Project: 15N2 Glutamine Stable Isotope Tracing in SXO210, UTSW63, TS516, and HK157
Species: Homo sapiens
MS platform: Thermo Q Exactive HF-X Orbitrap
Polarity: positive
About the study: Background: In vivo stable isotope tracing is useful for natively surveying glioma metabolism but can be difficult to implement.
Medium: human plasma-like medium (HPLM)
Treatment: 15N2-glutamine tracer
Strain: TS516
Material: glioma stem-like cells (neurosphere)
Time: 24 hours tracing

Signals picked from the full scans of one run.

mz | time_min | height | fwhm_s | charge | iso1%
144.927 | 2.27 | 6.2e4 | 14 | - | -
812.613 | 2.27 | 5.8e4 | 10 | - | -
213.195 | 2.27 | 3.8e4 | 19 | - | -
419.770 | 2.27 | 3.6e4 | 7 | - | -
442.350 | 2.27 | 3.1e4 | 15 | - | -
790.619 | 2.27 | 3.1e4 | 9 | - | -
809.584 | 2.27 | 2.8e4 | 51 | - | -
114.055 | 2.27 | 2.7e4 | 40 | - | -
268.103 | 2.27 | 2.7e4 | 17 | - | -
304.283 | 2.27 | 2.6e4 | 20 | - | -
692.557 | 2.27 | 2.3e4 | 9 | - | -
123.080 | 2.29 | 1.6e5 | 7 | - | -
139.987 | 2.29 | 7.3e4 | 60 | - | -
304.396 | 2.29 | 6.0e4 | 16 | - | -
425.344 | 2.29 | 3.4e4 | 7 | - | -
468.306 | 2.29 | 3.3e4 | 12 | - | -
137.045 | 2.29 | 2.4e4 | 12 | - | -
123.029 | 2.31 | 1.0e5 | 10 | - | -
74.097 | 2.31 | 9.8e4 | 60 | - | -
146.081 | 2.31 | 4.0e4 | 7 | - | -
383.216 | 2.31 | 3.3e4 | 12 | - | -
121.101 | 2.31 | 3.1e4 | 10 | - | -
129.065 | 2.31 | 2.5e4 | 9 | - | -
135.101 | 2.33 | 3.6e4 | 19 | - | -
216.978 | 2.33 | 3.5e4 | 49 | - | -
165.990 | 2.33 | 3.4e4 | 22 | - | -
751.543 | 2.33 | 3.3e4 | 15 | - | -
159.112 | 2.33 | 3.2e4 | 7 | - | -
145.097 | 2.33 | 3.1e4 | 15 | - | -
841.576 | 2.33 | 2.3e4 | 5 | - | -
705.587 | 2.35 | 4.5e4 | 25 | - | -
136.112 | 2.35 | 3.4e4 | 28 | - | -
763.592 | 2.35 | 3.1e4 | 14 | - | -
780.587 | 2.35 | 2.8e4 | 87 | - | -
523.357 | 2.35 | 2.7e4 | 12 | - | -
262.110 | 2.36 | 4.9e4 | 29 | - | -
178.985 | 2.36 | 3.9e4 | 30 | - | -
768.586 | 2.36 | 2.8e4 | 13 | - | -
657.579 | 2.36 | 2.6e4 | 8 | - | -
482.234 | 2.38 | 4.6e4 | 17 | - | -
663.451 | 2.38 | 2.9e4 | 55 | - | -
246.962 | 2.38 | 2.9e4 | 95 | - | -
448.116 | 2.38 | 2.8e4 | 34 | - | -
465.143 | 2.38 | 2.7e4 | 14 | - | -
252.048 | 2.40 | 2.7e4 | 16 | - | -
200.967 | 2.42 | 3.0e4 | 18 | - | -
110.060 | 2.42 | 2.3e4 | 14 | - | -
150.112 | 2.44 | 1.3e5 | 122 | - | -
242.077 | 2.44 | 5.3e4 | 134 | - | -
140.106 | 2.44 | 4.7e4 | 13 | - | -
424.280 | 2.44 | 2.6e4 | 11 | - | -
356.351 | 2.44 | 2.5e4 | 11 | - | -
212.152 | 2.44 | 2.3e4 | 29 | - | -
119.126 | 2.44 | 2.2e4 | 21 | - | -
232.065 | 2.46 | 8.0e4 | 98 | - | -
248.035 | 2.46 | 3.1e4 | 22 | - | -
102.055 | 2.46 | 2.6e4 | 44 | - | -
171.112 | 2.48 | 3.7e5 | 68 | - | -
250.024 | 2.48 | 3.1e4 | 18 | - | -
312.361 | 2.48 | 3.0e4 | 12 | - | -
839.560 | 2.48 | 2.8e4 | 11 | - | -
216.941 | 2.48 | 2.8e4 | 23 | - | -
149.059 | 2.48 | 2.7e4 | 14 | - | -
181.993 | 2.48 | 2.5e4 | 18 | - | -
166.086 | 2.48 | 2.5e4 | 30 | - | -
209.988 | 2.48 | 2.3e4 | 19 | - | -
549.486 | 2.48 | 2.1e4 | 7 | - | -
118.122 | 2.50 | 2.7e5 | 94 | - | -
214.983 | 2.50 | 7.7e4 | 134 | - | -
206.066 | 2.50 | 3.6e4 | 27 | - | -
167.079 | 2.50 | 2.5e4 | 13 | - | -
782.507 | 2.50 | 2.3e4 | 27 | - | -
318.299 | 2.52 | 2.5e4 | 81 | - | -
385.089 | 2.54 | 4.2e4 | 72 | - | -
419.314 | 2.54 | 2.3e4 | 20 | - | -
311.133 | 2.54 | 2.1e4 | 15 | - | -
232.952 | 2.54 | 2.1e4 | 12 | - | -
207.017 | 2.56 | 2.8e5 | 146 | 1 | 8
193.001 | 2.56 | 2.0e5 | 137 | - | -
146.980 | 2.56 | 3.2e4 | 78 | - | -
169.001 | 2.56 | 2.3e4 | 21 | - | -
320.293 | 2.58 | 4.8e4 | 92 | - | -
127.050 | 2.58 | 4.4e4 | 28 | - | -
393.319 | 2.60 | 2.8e4 | 26 | - | -
225.051 | 2.62 | 1.5e5 | 118 | - | -
230.957 | 2.62 | 6.3e4 | 60 | - | -
148.096 | 2.64 | 1.3e5 | 15 | - | -
144.982 | 2.64 | 8.2e4 | 29 | - | -
304.310 | 2.64 | 6.2e4 | 15 | - | -
75.067 | 2.64 | 3.5e4 | 21 | - | -
202.216 | 2.64 | 2.6e4 | 12 | - | -
214.252 | 2.64 | 2.2e4 | 18 | - | -
244.263 | 2.66 | 3.8e4 | 39 | - | -
130.086 | 2.68 | 9.7e4 | 21 | - | -
393.157 | 2.68 | 3.7e4 | 25 | - | -
228.231 | 2.68 | 2.8e4 | 16 | - | -
81.044 | 2.70 | 7.7e4 | 80 | - | -
142.122 | 2.70 | 2.5e4 | 18 | - | -
393.028 | 2.72 | 2.5e4 | 62 | - | -
209.988 | 2.72 | 2.2e4 | 19 | - | -
349.182 | 2.74 | 4.9e4 | 19 | - | -
172.975 | 2.74 | 2.6e4 | 32 | - | -
376.258 | 2.74 | 2.5e4 | 27 | - | -
747.570 | 2.74 | 2.2e4 | 15 | - | -
131.117 | 2.75 | 3.4e4 | 14 | - | -
259.128 | 2.75 | 2.8e4 | 21 | - | -
372.100 | 2.75 | 2.7e4 | 29 | - | -
173.078 | 2.75 | 2.5e4 | 14 | - | -
92.057 | 2.75 | 2.3e4 | 21 | - | -
576.505 | 2.75 | 2.2e4 | 19 | - | -
727.544 | 2.75 | 2.1e4 | 9 | - | -
304.311 | 2.77 | 4.6e4 | 14 | - | -
198.148 | 2.77 | 3.3e4 | 32 | - | -
254.222 | 2.77 | 2.5e4 | 18 | - | -
98.060 | 2.77 | 2.5e4 | 37 | - | -
172.133 | 2.77 | 2.2e4 | 9 | - | -
212.100 | 2.79 | 3.3e4 | 14 | - | -
213.941 | 2.79 | 2.7e4 | 55 | - | -
118.068 | 2.79 | 2.5e4 | 25 | - | -
94.065 | 2.79 | 2.4e4 | 35 | - | -
250.987 | 2.79 | 2.3e4 | 26 | - | -
154.122 | 2.79 | 2.2e4 | 40 | - | -
245.099 | 2.81 | 8.5e4 | 21 | - | -
705.580 | 2.81 | 3.0e4 | 35 | - | -
116.107 | 2.81 | 2.7e4 | 41 | - | -
117.065 | 2.81 | 2.7e4 | 27 | - | -
250.024 | 2.83 | 2.8e4 | 27 | - | -
223.117 | 2.83 | 2.5e4 | 23 | - | -
465.143 | 2.83 | 2.3e4 | 28 | - | -
341.304 | 2.83 | 2.3e4 | 14 | - | -
82.052 | 2.85 | 5.2e4 | 164 | - | -
674.509 | 2.85 | 2.9e4 | 29 | - | -
141.983 | 2.85 | 2.4e4 | 36 | - | -
725.527 | 2.87 | 2.2e4 | 41 | - | -
150.054 | 2.91 | 5.0e4 | 18 | - | -
304.289 | 2.91 | 3.7e4 | 11 | - | -
212.089 | 2.91 | 2.9e4 | 21 | - | -
168.065 | 2.93 | 1.5e5 | 15 | - | -
285.093 | 2.93 | 3.4e4 | 33 | - | -
631.563 | 2.93 | 2.9e4 | 22 | - | -
813.616 | 2.93 | 2.7e4 | 22 | - | -
277.190 | 2.93 | 2.4e4 | 33 | - | -
727.543 | 2.93 | 2.4e4 | 42 | - | -
690.504 | 2.93 | 2.3e4 | 11 | - | -
256.299 | 2.93 | 2.2e4 | 7 | - | -
251.184 | 2.93 | 2.2e4 | 15 | - | -
152.070 | 2.95 | 2.3e5 | 16 | - | -
250.092 | 2.95 | 1.4e5 | 25 | 1 | 12
116.070 | 2.95 | 9.5e4 | 21 | - | -
251.090 | 2.95 | 4.1e4 | 25 | - | -
200.967 | 2.95 | 3.2e4 | 69 | - | -
314.145 | 2.95 | 2.9e4 | 21 | - | -
114.893 | 2.95 | 2.9e4 | 26 | - | -
383.216 | 2.95 | 2.5e4 | 34 | - | -
134.081 | 2.97 | 3.7e5 | 9 | - | -
134.059 | 2.97 | 6.8e4 | 14 | - | -
73.039 | 2.97 | 4.5e4 | 28 | - | -
109.101 | 2.97 | 3.4e4 | 52 | - | -
238.092 | 2.99 | 5.6e4 | 30 | - | -
816.572 | 2.99 | 2.4e4 | 21 | - | -
706.590 | 2.99 | 2.4e4 | 16 | - | -
155.081 | 2.99 | 2.2e4 | 15 | - | -
778.571 | 2.99 | 2.1e4 | 13 | - | -
106.086 | 3.01 | 1.4e5 | 15 | - | -
212.100 | 3.01 | 3.5e4 | 18 | - | -
124.075 | 3.01 | 2.8e4 | 33 | - | -
115.086 | 3.01 | 2.7e4 | 72 | - | -
208.020 | 3.01 | 2.3e4 | 47 | - | -
212.151 | 3.01 | 2.3e4 | 33 | - | -
167.106 | 3.01 | 2.2e4 | 14 | - | -
393.316 | 3.01 | 2.2e4 | 27 | - | -
355.062 | 3.03 | 3.1e5 | 21 | - | -
98.096 | 3.03 | 3.3e4 | 68 | - | -
743.538 | 3.03 | 2.4e4 | 18 | - | -
118.068 | 3.03 | 2.3e4 | 34 | - | -
454.291 | 3.03 | 2.3e4 | 8 | - | -
223.081 | 3.03 | 2.3e4 | 16 | - | -
215.125 | 3.03 | 2.2e4 | 16 | - | -
224.850 | 3.05 | 5.0e4 | 25 | - | -
781.552 | 3.05 | 2.6e4 | 21 | - | -
268.103 | 3.05 | 2.3e4 | 12 | - | -
169.001 | 3.07 | 2.3e4 | 67 | - | -
246.242 | 3.07 | 2.1e4 | 28 | - | -
93.070 | 3.09 | 2.4e4 | 26 | - | -
232.060 | 3.09 | 2.2e4 | 49 | - | -
228.268 | 3.11 | 2.9e4 | 68 | - | -
250.177 | 3.13 | 2.7e4 | 70 | - | -
76.075 | 3.13 | 2.2e4 | 25 | - | -
356.065 | 3.14 | 4.8e4 | 23 | - | -
747.569 | 3.14 | 2.9e4 | 27 | - | -
720.586 | 3.14 | 2.7e4 | 18 | - | -
202.216 | 3.14 | 2.4e4 | 50 | - | -
339.343 | 3.16 | 5.4e4 | 13 | - | -
84.081 | 3.16 | 4.8e4 | 76 | - | -
368.062 | 3.16 | 3.3e4 | 61 | - | -
192.138 | 3.16 | 2.3e4 | 98 | - | -
235.079 | 3.16 | 2.2e4 | 9 | - | -
118.061 | 3.18 | 2.4e5 | 44 | - | -
99.055 | 3.18 | 2.3e5 | 198 | - | -
284.293 | 3.18 | 5.4e4 | 50 | - | -
224.851 | 3.18 | 2.7e4 | 26 | - | -
315.344 | 3.18 | 2.3e4 | 14 | - | -
194.153 | 3.18 | 2.1e4 | 9 | - | -
263.095 | 3.20 | 6.5e4 | 30 | - | -
576.505 | 3.20 | 2.5e4 | 8 | - | -
97.064 | 3.20 | 2.2e4 | 61 | - | -
160.096 | 3.20 | 2.2e4 | 15 | - | -
119.085 | 3.20 | 2.2e4 | 8 | - | -
178.035 | 3.20 | 2.1e4 | 8 | - | -
258.278 | 3.22 | 2.4e4 | 123 | - | -
101.071 | 3.24 | 2.0e5 | 73 | - | -
198.079 | 3.24 | 1.5e5 | 18 | - | -
252.048 | 3.24 | 2.9e4 | 36 | - | -
631.563 | 3.24 | 2.8e4 | 37 | - | -
239.138 | 3.24 | 2.3e4 | 9 | - | -
83.046 | 3.24 | 2.2e4 | 93 | - | -
212.089 | 3.26 | 3.1e4 | 42 | - | -
236.034 | 3.26 | 2.7e4 | 16 | - | -
705.586 | 3.28 | 3.7e4 | 41 | - | -
277.190 | 3.28 | 2.9e4 | 28 | - | -
230.988 | 3.28 | 2.6e4 | 21 | - | -
415.210 | 3.30 | 3.5e4 | 73 | - | -
85.076 | 3.32 | 8.8e4 | 98 | - | -
127.061 | 3.32 | 4.2e4 | 76 | - | -
76.075 | 3.32 | 2.8e4 | 6 | - | -
216.941 | 3.32 | 2.7e4 | 93 | - | -
202.179 | 3.32 | 2.1e4 | 7 | - | -
75.043 | 3.34 | 3.8e4 | 46 | - | -
250.987 | 3.34 | 2.6e4 | 59 | - | -
213.098 | 3.36 | 2.0e5 | 84 | 1 | 14
226.190 | 3.36 | 1.2e5 | 159 | - | -
212.101 | 3.36 | 4.2e4 | 28 | - | -
207.158 | 3.36 | 3.6e4 | 49 | - | -
89.115 | 3.36 | 2.7e4 | 55 | - | -
211.136 | 3.36 | 2.7e4 | 34 | - | -
254.222 | 3.36 | 2.6e4 | 19 | - | -
755.537 | 3.36 | 2.5e4 | 28 | - | -
297.081 | 3.36 | 2.4e4 | 13 | - | -
251.053 | 3.36 | 2.3e4 | 15 | - | -
313.175 | 3.36 | 2.3e4 | 11 | - | -
108.080 | 3.38 | 5.0e4 | 63 | - | -
182.190 | 3.38 | 2.9e4 | 75 | - | -
113.059 | 3.38 | 2.9e4 | 49 | - | -
237.195 | 3.38 | 2.7e4 | 56 | - | -
237.115 | 3.38 | 2.6e4 | 23 | - | -
167.154 | 3.38 | 2.4e4 | 39 | - | -
690.504 | 3.38 | 2.2e4 | 21 | - | -
252.048 | 3.38 | 2.1e4 | 16 | - | -
170.128 | 3.40 | 3.4e5 | 147 | - | -
134.081 | 3.40 | 3.1e5 | 11 | - | -
209.153 | 3.40 | 2.5e4 | 46 | - | -
141.983 | 3.40 | 2.5e4 | 16 | - | -
119.085 | 3.40 | 2.3e4 | 14 | - | -
284.988 | 3.42 | 3.5e4 | 87 | - | -
193.133 | 3.42 | 2.9e4 | 94 | - | -
190.053 | 3.42 | 2.9e4 | 12 | - | -
674.509 | 3.42 | 2.6e4 | 23 | - | -
130.050 | 3.42 | 2.5e4 | 20 | - | -
117.065 | 3.42 | 2.3e4 | 38 | - | -
232.952 | 3.42 | 2.3e4 | 69 | - | -
319.135 | 3.44 | 2.8e4 | 46 | - | -
212.037 | 3.44 | 2.8e4 | 90 | - | -
298.346 | 3.44 | 2.1e4 | 28 | - | -
126.091 | 3.46 | 4.5e4 | 36 | - | -
383.216 | 3.46 | 3.2e4 | 40 | - | -
705.579 | 3.46 | 2.8e4 | 18 | - | -
119.126 | 3.46 | 2.1e4 | 12 | - | -
129.102 | 3.48 | 2.4e4 | 31 | - | -
663.451 | 3.50 | 2.7e4 | 19 | - | -
730.571 | 3.50 | 2.6e4 | 30 | - | -
122.096 | 3.53 | 2.0e5 | 28 | - | -
113.115 | 3.53 | 4.1e4 | 92 | - | -
121.101 | 3.53 | 2.3e4 | 11 | - | -
72.081 | 3.53 | 2.2e4 | 13 | - | -
153.063 | 3.55 | 2.9e5 | 37 | - | -
164.091 | 3.55 | 1.5e5 | 15 | - | -
273.973 | 3.55 | 1.2e5 | 138 | - | -
195.122 | 3.55 | 7.2e4 | 56 | - | -
151.096 | 3.55 | 3.1e4 | 50 | - | -
251.991 | 3.55 | 3.0e4 | 32 | - | -
240.881 | 3.55 | 2.6e4 | 128 | - | -
172.975 | 3.55 | 2.6e4 | 43 | - | -
405.198 | 3.55 | 2.5e4 | 35 | - | -
212.152 | 3.55 | 2.2e4 | 47 | - | -
98.071 | 3.55 | 2.2e4 | 14 | - | -
123.091 | 3.55 | 2.2e4 | 12 | - | -
260.185 | 3.57 | 1.4e5 | 33 | - | -
146.081 | 3.57 | 6.3e4 | 15 | - | -
310.200 | 3.57 | 5.1e4 | 70 | - | -
194.117 | 3.57 | 5.0e4 | 22 | - | -
275.141 | 3.57 | 4.7e4 | 39 | - | -
98.060 | 3.57 | 2.8e4 | 26 | - | -
212.100 | 3.57 | 2.5e4 | 7 | - | -
384.234 | 3.57 | 2.2e4 | 19 | - | -
198.185 | 3.59 | 2.6e4 | 16 | - | -
268.103 | 3.59 | 2.3e4 | 14 | - | -
116.143 | 3.61 | 7.0e4 | 80 | - | -
421.171 | 3.61 | 2.5e4 | 32 | - | -
114.892 | 3.63 | 5.1e4 | 82 | - | -
72.081 | 3.63 | 4.7e4 | 79 | - | -
145.097 | 3.63 | 3.7e4 | 69 | - | -
362.252 | 3.63 | 2.7e4 | 50 | - | -
262.936 | 3.63 | 2.2e4 | 45 | - | -
212.101 | 3.65 | 2.9e4 | 26 | - | -
103.131 | 3.65 | 2.5e4 | 38 | - | -
139.914 | 3.67 | 1.4e5 | 131 | - | -
153.063 | 3.69 | 3.7e5 | 22 | - | -
289.946 | 3.69 | 5.4e4 | 120 | - | -
178.986 | 3.69 | 3.6e4 | 31 | - | -
110.060 | 3.69 | 3.1e4 | 64 | - | -
252.108 | 3.69 | 3.0e4 | 28 | - | -
173.078 | 3.69 | 2.8e4 | 63 | - | -
252.048 | 3.71 | 2.9e4 | 25 | - | -
127.086 | 3.71 | 2.5e4 | 18 | - | -
282.145 | 3.71 | 2.4e4 | 20 | - | -
194.153 | 3.71 | 2.2e4 | 27 | - | -
141.082 | 3.71 | 2.1e4 | 84 | - | -
131.081 | 3.73 | 2.5e5 | 139 | - | -
257.098 | 3.73 | 4.2e4 | 12 | - | -
75.067 | 3.75 | 3.4e4 | 39 | - | -
217.106 | 3.77 | 4.4e4 | 8 | - | -
169.037 | 3.79 | 6.4e4 | 56 | - | -
326.231 | 3.79 | 2.8e4 | 50 | - | -
322.077 | 3.81 | 2.7e4 | 38 | - | -
789.543 | 3.81 | 2.6e4 | 11 | - | -
137.045 | 3.89 | 6.3e4 | 19 | - | -
167.078 | 3.89 | 4.5e4 | 54 | - | -
209.988 | 3.89 | 2.8e4 | 63 | - | -
225.962 | 3.89 | 2.8e4 | 40 | - | -
245.112 | 3.89 | 2.6e4 | 22 | - | -
74.060 | 3.91 | 4.7e4 | 20 | - | -
200.237 | 3.95 | 2.5e4 | 61 | - | -
237.195 | 3.99 | 2.4e4 | 36 | - | -
257.999 | 4.01 | 7.1e4 | 84 | - | -
154.066 | 4.02 | 2.7e4 | 51 | - | -
197.967 | 4.04 | 5.3e4 | 117 | - | -
178.035 | 4.04 | 2.1e4 | 48 | - | -
100.112 | 4.06 | 7.1e4 | 25 | - | -
75.067 | 4.06 | 2.6e4 | 38 | - | -
246.097 | 4.08 | 4.0e4 | 18 | - | -
75.043 | 4.08 | 3.0e4 | 19 | - | -
148.096 | 4.10 | 1.3e5 | 11 | - | -
176.037 | 4.10 | 4.3e4 | 11 | - | -
816.570 | 4.10 | 2.8e4 | 20 | - | -
174.112 | 4.12 | 5.0e4 | 12 | - | -
248.035 | 4.12 | 3.2e4 | 27 | - | -
252.048 | 4.12 | 2.5e4 | 12 | - | -
116.027 | 4.12 | 2.4e4 | 51 | - | -
100.039 | 4.12 | 2.4e4 | 33 | - | -
828.512 | 4.12 | 2.2e4 | 46 | - | -
202.179 | 4.12 | 2.2e4 | 45 | - | -
97.076 | 4.14 | 7.1e4 | 113 | - | -
187.096 | 4.14 | 6.3e4 | 14 | - | -
246.099 | 4.14 | 6.2e4 | 12 | - | -
164.091 | 4.14 | 4.9e4 | 12 | - | -
224.850 | 4.14 | 3.9e4 | 26 | - | -
314.180 | 4.14 | 2.2e4 | 11 | - | -
304.210 | 4.16 | 4.6e4 | 14 | - | -
251.991 | 4.16 | 2.6e4 | 8 | - | -
239.174 | 4.16 | 2.5e4 | 18 | - | -
155.081 | 4.16 | 2.3e4 | 48 | - | -
789.543 | 4.16 | 2.3e4 | 27 | - | -
132.138 | 4.16 | 2.3e4 | 33 | - | -
194.153 | 4.16 | 2.2e4 | 14 | - | -
838.556 | 4.18 | 2.4e4 | 38 | - | -
85.028 | 4.20 | 1.6e5 | 13 | - | -
224.847 | 4.20 | 4.8e4 | 18 | - | -
365.206 | 4.20 | 3.2e4 | 37 | - | -
144.101 | 4.20 | 2.7e4 | 20 | - | -
208.934 | 4.22 | 3.4e4 | 49 | - | -
246.148 | 4.22 | 2.4e4 | 14 | - | -
204.051 | 4.22 | 2.2e4 | 16 | - | -
144.065 | 4.24 | 2.9e4 | 15 | - | -
252.006 | 4.26 | 2.7e4 | 8 | - | -
322.076 | 4.26 | 2.5e4 | 11 | - | -
212.100 | 4.28 | 2.9e4 | 15 | - | -
162.899 | 4.28 | 2.7e4 | 18 | - | -
118.064 | 4.32 | 2.7e4 | 13 | - | -
244.153 | 4.36 | 5.2e4 | 11 | - | -
657.231 | 4.36 | 2.2e4 | 16 | - | -
144.927 | 4.38 | 2.5e5 | 18 | - | -
372.100 | 4.38 | 2.7e4 | 20 | - | -
212.101 | 4.40 | 2.4e4 | 14 | - | -
244.932 | 4.40 | 2.4e4 | 38 | - | -
260.906 | 4.42 | 3.8e4 | 33 | - | -
136.091 | 4.42 | 2.4e4 | 9 | - | -
94.045 | 4.42 | 2.3e4 | 15 | - | -
150.112 | 4.44 | 2.3e5 | 15 | - | -
272.091 | 4.44 | 4.1e4 | 9 | - | -
312.110 | 4.44 | 3.3e4 | 12 | - | -
294.099 | 4.44 | 2.6e4 | 9 | - | -
319.054 | 4.44 | 2.5e4 | 13 | - | -
178.035 | 4.44 | 2.4e4 | 13 | - | -
74.097 | 4.46 | 3.5e5 | 6 | - | -
72.044 | 4.46 | 4.0e4 | 12 | - | -
224.907 | 4.47 | 4.4e4 | 43 | - | -
372.076 | 4.47 | 4.2e4 | 12 | - | -
126.970 | 4.47 | 3.7e4 | 114 | - | -
118.064 | 4.47 | 3.1e4 | 12 | - | -
268.186 | 4.49 | 5.2e4 | 11 | - | -
